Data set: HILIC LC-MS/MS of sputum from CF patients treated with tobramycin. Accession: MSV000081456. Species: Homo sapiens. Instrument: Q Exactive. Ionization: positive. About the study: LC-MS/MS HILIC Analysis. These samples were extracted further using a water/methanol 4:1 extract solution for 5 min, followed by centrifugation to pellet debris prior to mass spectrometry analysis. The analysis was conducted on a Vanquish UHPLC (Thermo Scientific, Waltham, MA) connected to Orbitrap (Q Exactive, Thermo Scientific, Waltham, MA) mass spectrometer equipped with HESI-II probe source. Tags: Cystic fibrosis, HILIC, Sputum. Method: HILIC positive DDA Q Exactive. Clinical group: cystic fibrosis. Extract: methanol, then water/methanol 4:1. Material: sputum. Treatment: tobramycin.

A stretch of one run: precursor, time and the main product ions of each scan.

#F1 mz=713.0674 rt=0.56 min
88.0635	9
90.0605	3
177.0435	79
179.0406	94
181.0376	21
194.0697	3
230.0462	5
232.0435	8
234.0417	3
283.0497	38
285.0465	100
286.0440	3
287.0436	55
289.0417	6
336.0527	13
338.0500	54
339.0484	3
340.0476	45
342.0450	8
391.0539	3

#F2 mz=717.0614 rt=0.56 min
88.0637	8
90.0606	6
177.0435	38
179.0406	100
181.0376	55
183.0345	8
196.0672	3
230.0465	2
232.0441	6
234.0409	7
236.0383	2
283.0491	8
285.0465	58
287.0436	90
288.0413	3
289.0406	42
291.0381	6
338.0500	20
340.0476	47
341.0455	3
342.0446	37
344.0412	9

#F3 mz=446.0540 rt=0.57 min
88.0638	27
90.0609	7
177.0436	73
179.0406	100
181.0375	27
283.0500	18
285.0462	28
287.0441	26
336.0541	5
338.0505	8
340.0486	17

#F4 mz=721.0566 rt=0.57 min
88.0638	9
90.0607	12
93.0190	3
177.0436	13
179.0406	75
181.0375	100
183.0350	28
183.9973	2
232.0442	2
234.0410	8
236.0379	7
285.0464	22
287.0434	72
289.0406	91
291.0374	36
293.0343	2
338.0499	3
340.0465	25
342.0446	53
344.0418	39
346.0380	9

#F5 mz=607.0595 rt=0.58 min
88.0636	12
90.0609	7
177.0436	65
179.0406	100
181.0375	32
232.0439	3
234.0416	2
283.0496	26
285.0467	67
286.0476	2
287.0436	65
289.0401	16
336.0520	14
338.0500	39
340.0080	2
340.0480	58
342.0443	26
391.0541	7
393.0486	11
444.0601	3
446.0564	7
501.0507	2

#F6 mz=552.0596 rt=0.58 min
88.0635	15
90.0609	3
177.0435	100
179.0406	99
181.0376	18
230.0469	4
232.0432	3
283.0501	40
285.0467	79
287.0434	46
289.0404	8
336.0524	22
338.0503	55
340.0479	48
342.0446	11
391.0553	2
447.3440	3

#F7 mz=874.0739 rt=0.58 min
177.0436	73
179.0406	71
181.0374	30
243.0981	9
283.0496	32
285.0464	76
286.0455	8
287.0434	52
289.0400	16
336.0515	30
337.0490	8
338.0498	89
339.0486	34
340.0472	100
341.0454	15
342.0445	32
391.0535	35
392.0529	30
393.0506	61
394.0487	19
395.0468	18
444.0568	16
446.0537	29
447.0514	9
448.0519	17
450.0464	9
713.0646	12
715.0638	13

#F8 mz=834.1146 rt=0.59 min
81.0336	2
117.0549	3
127.0502	42
179.0407	5
243.0974	100
244.1004	9
260.1241	14
283.0499	3
285.0467	12
287.0441	3
336.0523	3
338.0503	9
340.0478	8
711.0649	6
713.0665	7
715.0587	10
717.0613	2

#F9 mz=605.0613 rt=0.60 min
88.0634	18
90.0607	4
177.0437	100
179.0407	93
181.0376	17
194.0707	3
230.0478	9
232.0441	4
283.0496	62
285.0465	97
287.0433	43
289.0405	2
336.0524	30
338.0498	69
340.0477	39
342.0436	9
391.0538	11
393.0508	10
442.0585	2
444.0576	4
446.0526	10
447.3457	3
588.2387	3

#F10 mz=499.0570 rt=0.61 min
88.0638	21
90.0608	7
142.8877	4
159.9958	4
177.0436	75
179.0407	100
181.0374	17
210.0090	4
285.0460	15
328.8522	4
351.7122	4
417.0801	4
447.3488	8

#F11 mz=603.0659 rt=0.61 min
88.0637	10
95.9021	2
106.8833	2
177.0435	100
179.0406	40
184.0794	3
210.8109	2
230.0476	6
283.0489	56
285.0461	47
336.0523	41
337.0497	3
338.0499	37
340.0486	5
379.2095	3
389.0560	3
391.0557	4
444.0576	3
539.3044	3

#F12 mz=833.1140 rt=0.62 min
91.0574	15
117.0545	2
127.0502	40
149.0450	2
167.0554	8
179.0409	3
225.0430	3
239.0958	11
243.0975	100
244.1010	6
260.1246	17
285.0116	12
285.0474	10
287.0440	6
299.0623	18
300.0616	10
313.1264	3
336.0526	2
338.0490	12
340.0471	5
355.0711	16
356.0681	10
357.0679	5
359.0296	6
360.0306	3
711.0690	9
713.0663	7
715.0601	5

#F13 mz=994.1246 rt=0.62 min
127.0502	30
177.0440	4
179.0407	4
243.0974	100
260.1247	22
266.0332	3
285.0468	4
313.1272	15
338.0497	6
339.0503	2
340.0490	4
378.8068	3
440.3152	3
458.7596	3
520.8853	3
577.2895	3
711.0697	11
713.0711	10
715.0665	11
717.0502	3

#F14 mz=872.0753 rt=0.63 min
88.0639	5
177.0436	69
179.0407	64
181.0375	15
231.8796	6
283.0493	46
285.0467	71
287.0435	29
336.0533	41
337.0516	12
338.0498	100
339.0491	27
340.0473	74
342.0435	7
390.0573	7
391.0535	47
392.0528	26
393.0512	31
395.0475	6
442.0602	5
444.0602	16
446.0536	22
447.3479	4
448.0518	5
499.0578	5
711.0669	13
713.0630	13
715.0648	5

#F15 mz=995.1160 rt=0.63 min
127.0501	32
243.0973	100
244.1007	13
260.1237	23
285.0466	5
287.0431	4
338.0542	5
340.0487	7
393.0531	4
471.8050	5
501.1382	4
588.4771	4
711.0696	6
713.0699	21
715.0594	11
717.0590	5
852.4735	4
883.2578	4
924.3585	4
970.5610	5

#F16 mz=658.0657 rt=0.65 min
88.0635	15
148.8816	3
177.0436	100
179.0405	60
181.0377	5
266.2432	4
283.0502	47
285.0469	66
287.0428	27
336.0526	17
338.0499	34
340.0482	20
393.0511	4
410.3622	4
470.8740	4
496.7970	4
556.7397	4

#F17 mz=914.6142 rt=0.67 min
127.0501	36
169.1756	5
186.9070	4
243.0974	100
244.1005	6
260.1242	18
280.9512	5
344.1976	6
713.0602	6
715.0549	8
746.7437	5

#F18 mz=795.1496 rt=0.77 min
117.0540	6
127.0502	60
141.1841	5
219.0464	6
243.0977	100
260.1236	12
285.0465	7
340.0441	8
352.7455	6
495.3468	6
775.4987	6

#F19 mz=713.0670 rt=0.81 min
88.0636	11
90.0606	4
105.0907	2
127.0503	3
177.0435	83
179.0405	95
181.0376	24
230.0470	5
232.0439	8
234.0408	4
243.0977	2
283.0495	41
285.0465	100
286.0435	3
287.0435	53
288.0414	2
289.0412	7
336.0531	15
338.0500	47
339.0488	2
340.0474	36
342.0446	7

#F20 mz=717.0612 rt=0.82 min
88.0637	10
90.0606	7
127.0501	7
177.0435	43
179.0406	100
181.0375	56
183.0343	7
196.0678	3
232.0434	6
234.0405	7
243.0975	6
283.0495	8
285.0466	57
287.0436	96
289.0404	47
291.0373	7
338.0500	21
340.0474	47
342.0450	40
344.0413	9

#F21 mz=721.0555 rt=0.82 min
90.0605	7
101.0521	4
177.0434	24
179.0409	56
181.0376	94
183.0346	28
261.2618	5
285.0470	21
287.0440	76
289.0406	100
291.0385	24
291.9999	6
293.0337	7
340.0465	18
342.0454	43
344.0429	33
346.0378	5
350.0783	5
379.1942	5
616.4500	5

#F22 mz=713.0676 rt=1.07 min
88.0636	10
90.0605	4
177.0436	84
179.0407	91
181.0377	20
194.0699	2
196.0670	3
230.0466	5
232.0436	8
234.0407	4
283.0497	39
285.0467	100
286.0443	3
287.0438	53
289.0411	7
336.0533	15
338.0502	45
340.0476	44
342.0443	7
447.3451	2

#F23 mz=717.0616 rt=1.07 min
88.0636	9
90.0604	7
93.0189	3
177.0436	39
179.0406	100
181.0376	63
181.9991	3
183.0349	6
232.0437	6
234.0413	6
283.0498	9
285.0466	55
287.0437	95
289.0407	45
290.0025	2
291.0381	6
338.0500	18
340.0477	48
342.0449	41
344.0416	8

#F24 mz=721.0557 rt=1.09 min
88.1010	5
90.0608	8
93.0191	6
179.0405	92
181.0376	100
183.0349	20
216.2568	5
219.9216	6
285.0484	10
287.0446	69
289.0399	91
291.0385	42
306.0481	7
340.0487	23
342.0455	59
344.0433	46
462.1923	5

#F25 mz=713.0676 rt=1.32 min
88.0637	10
90.0608	3
177.0435	87
179.0406	99
181.0377	23
230.0468	5
232.0434	8
234.0403	4
283.0497	43
285.0465	100
287.0436	57
289.0410	6
336.0526	15
338.0499	55
339.0487	3
340.0477	45
342.0442	8
393.0493	2

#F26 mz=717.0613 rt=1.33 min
88.0637	9
90.0605	6
177.0436	42
179.0406	100
181.0376	57
183.0347	8
196.0669	3
232.0444	7
234.0411	6
283.0500	11
285.0467	58
287.0436	99
288.0408	3
289.0407	47
291.0378	6
336.0523	2
338.0501	21
340.0475	50
341.0475	2
342.0446	41
344.0414	11
447.3462	3

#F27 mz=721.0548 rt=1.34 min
80.0664	4
88.0635	5
90.0606	10
94.9674	4
174.0521	4
177.0440	7
179.0406	70
181.0376	90
183.0348	23
234.0391	6
285.0473	26
287.0438	76
289.0402	100
290.0042	5
291.0378	34
340.0475	26
342.0440	45
344.0424	33
644.7629	6

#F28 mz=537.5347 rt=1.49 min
77.0694	2
84.0530	2
137.0458	4
211.9897	2
264.9508	3
281.2949	32
282.2778	100
283.2824	20
299.3040	23
328.0394	3
422.4713	3

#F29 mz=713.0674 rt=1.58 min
88.0636	11
90.0607	5
105.0903	2
177.0435	88
178.0400	2
179.0405	100
180.0371	2
181.0376	21
196.0672	3
230.0470	5
232.0436	9
283.0496	40
285.0465	96
287.0436	56
288.0421	2
289.0413	7
336.0527	14
338.0500	51
339.0492	3
340.0475	41
342.0441	8

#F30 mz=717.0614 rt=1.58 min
88.0636	9
90.0607	7
177.0436	40
179.0406	100
181.0376	56
183.0345	7
232.0437	6
234.0412	8
283.0500	9
285.0464	55
287.0436	92
288.0421	3
289.0406	46
290.0019	3
291.0362	6
336.0527	3
338.0500	20
340.0476	51
341.0449	3
342.0443	37
344.0418	8
447.3476	2

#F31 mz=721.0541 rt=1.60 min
90.0607	11
113.9292	5
148.1025	5
159.0273	5
177.0430	6
179.0405	79
181.0374	97
183.0345	26
256.1251	5
285.0462	19
287.0434	74
289.0405	100
291.0381	52
305.3561	6
323.1587	6
340.0472	35
342.0453	55
344.0418	32

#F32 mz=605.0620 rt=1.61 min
88.0637	11
137.0459	7
177.0439	86
179.0408	100
181.0381	9
283.0505	45
285.0464	97
287.0436	37
336.0531	36
338.0514	55
340.0483	26
391.0536	10
586.9478	7

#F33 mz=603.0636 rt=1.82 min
88.0637	6
95.1113	6
137.0461	45
140.0441	6
142.9949	6
177.0434	100
179.0409	37
192.1586	6
283.0490	54
285.0475	50
336.0532	40
338.0497	27

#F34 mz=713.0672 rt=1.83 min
88.0636	9
90.0607	4
105.0904	2
177.0436	85
179.0406	100
181.0376	21
194.0698	2
196.0674	3
230.0469	6
232.0435	8
234.0411	3
283.0496	40
285.0466	100
286.0433	4
287.0436	57
288.0414	3
289.0409	8
336.0536	12
338.0499	47
339.0493	2
340.0476	39
341.0449	2
342.0446	8

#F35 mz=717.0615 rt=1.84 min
88.0637	9
90.0607	7
137.0458	2
177.0436	35
179.0406	100
181.0376	54
183.0349	7
196.0675	3
232.0430	6
234.0410	8
283.0496	10
285.0464	53
286.0435	2
287.0436	91
288.0409	2
289.0406	45
291.0377	7
338.0500	20
340.0477	49
342.0447	40
344.0419	8
447.3474	2

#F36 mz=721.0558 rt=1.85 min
88.0637	6
90.0607	5
93.0190	4
100.1123	4
110.1326	5
137.0461	18
165.1041	4
177.0432	16
179.0406	76
181.0378	92
183.0341	32
215.0986	5
285.0462	10
287.0437	83
289.0406	100
291.0385	41
340.0475	26
342.0446	51
344.0423	48
398.4828	5
522.2542	5
709.8805	6

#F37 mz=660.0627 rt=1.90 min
88.0637	8
91.1137	6
137.0459	9
172.1512	7
177.0437	71
179.0404	100
181.0381	9
255.2095	6
283.0499	32
285.0461	93
287.0436	60
338.0506	41
340.0480	51
465.8920	7

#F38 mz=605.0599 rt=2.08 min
88.0634	6
96.0991	5
137.0458	28
177.0435	100
179.0408	100
181.0373	8
221.2097	5
283.0484	48
285.0461	87
287.0436	35
336.0534	25
338.0497	50
340.0479	40
446.0552	6

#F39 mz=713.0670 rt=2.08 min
88.0636	11
90.0605	4
177.0434	83
179.0405	90
181.0375	20
196.0663	2
230.0471	5
232.0439	9
234.0410	3
283.0493	38
285.0463	100
286.0446	3
287.0434	55
289.0404	7
336.0528	15
338.0498	54
340.0471	38
341.0462	2
342.0447	7
393.0483	2

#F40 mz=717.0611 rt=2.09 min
88.0637	10
90.0606	9
177.0434	40
179.0405	100
181.0376	58
183.0343	6
196.0671	3
232.0437	6
234.0405	8
236.0374	2
283.0496	9
285.0464	59
287.0434	99
289.0404	46
291.0372	7
336.0533	2
338.0499	16
340.0473	49
342.0444	37
344.0420	11
447.3477	3

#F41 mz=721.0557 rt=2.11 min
78.8963	3
88.0636	7
90.0606	7
137.0461	5
177.0436	17
179.0406	75
179.9510	4
181.0375	100
183.0350	25
183.9960	5
232.0431	6
234.0419	5
285.0468	18
287.0433	84
289.0405	95
291.0385	37
295.0476	4
340.0466	27
342.0440	58
344.0410	42
346.0378	7
594.2852	4
702.8674	5

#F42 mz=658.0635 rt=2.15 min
88.0636	20
177.0434	100
179.0403	80
181.0373	6
232.0441	6
283.0491	50
285.0463	72
287.0437	28
336.0523	21
338.0496	44
340.0482	10
550.2291	5
635.3691	5

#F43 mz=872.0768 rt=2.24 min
177.0434	69
179.0405	71
181.0377	8
231.8791	19
233.8761	22
283.0493	42
285.0470	70
286.0468	7
287.0435	36
336.0531	46
337.0505	10
338.0499	100
339.0489	28
340.0479	53
342.0442	9
344.0436	4
389.0559	9
391.0551	49
392.0510	33
393.0527	29
394.0482	5
395.0540	5
444.0556	17
446.0534	29
499.0549	6
501.0526	7
713.0643	8

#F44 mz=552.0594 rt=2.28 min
88.0638	16
89.8629	3
137.0459	6
177.0435	100
179.0408	94
181.0375	23
210.2009	4
232.0430	5
283.0494	41
285.0467	81
287.0430	41
336.0527	23
338.0497	38
340.0460	40
342.0462	7
393.0500	5
447.3433	5
452.2994	4
464.8645	4
515.7036	4

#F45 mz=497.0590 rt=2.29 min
78.0242	4
82.9171	4
88.0635	23
88.1258	4
177.0436	100
179.0406	40
313.7622	5

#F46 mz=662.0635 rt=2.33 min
177.0432	47
179.0405	100
181.0366	44
233.8773	7
234.0421	6
283.0482	10
285.0459	61
287.0433	83
289.0410	21
336.0489	5
338.0506	24
340.0466	35
342.0432	21
633.7943	6
649.2333	5

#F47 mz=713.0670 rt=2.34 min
88.0635	10
90.0607	3
177.0434	89
179.0405	100
181.0374	21
194.0704	3
230.0463	5
232.0430	9
234.0401	4
283.0494	36
285.0464	100
286.0450	3
287.0434	56
289.0399	7
336.0529	14
338.0497	49
340.0475	42
342.0443	9
393.0501	2

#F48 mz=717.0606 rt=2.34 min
88.0636	8
90.0605	8
177.0434	40
179.0405	100
180.0376	2
181.0374	56
183.0345	8
196.0672	3
232.0440	6
234.0406	7
283.0492	9
285.0464	53
286.0443	3
287.0435	90
288.0424	3
289.0404	43
291.0367	5
338.0499	20
340.0475	48
342.0442	39
344.0414	9

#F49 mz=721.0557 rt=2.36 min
88.0636	6
90.0606	16
95.0164	2
95.1045	3
121.9257	3
177.0435	20
179.0406	90
181.0376	100
183.0345	25
234.0415	6
251.8747	4
285.0474	16
287.0436	84
289.0408	97
291.0383	41
340.0475	26
342.0449	58
344.0415	42
346.0383	5
362.9068	3

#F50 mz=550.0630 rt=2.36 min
88.0635	6
88.9259	3
177.0436	100
178.0393	5
179.0405	51
197.0794	3
230.0478	4
265.2294	4
283.0489	56
285.0463	64
287.0433	13
336.0544	28
338.0493	40
340.0471	12
384.4193	3
386.7588	4
389.0623	4

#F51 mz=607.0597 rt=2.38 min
88.0639	12
90.0607	6
134.1634	2
177.0434	60
179.0405	100
181.0369	28
183.0359	3
232.0440	4
283.0498	27
285.0466	78
287.0436	72
289.0416	14
336.0511	4
338.0493	54
340.0474	53
342.0455	24
391.0536	5
393.0515	10
395.0472	4
427.1768	3
446.0531	3
447.3449	4
448.0499	5
520.5364	3
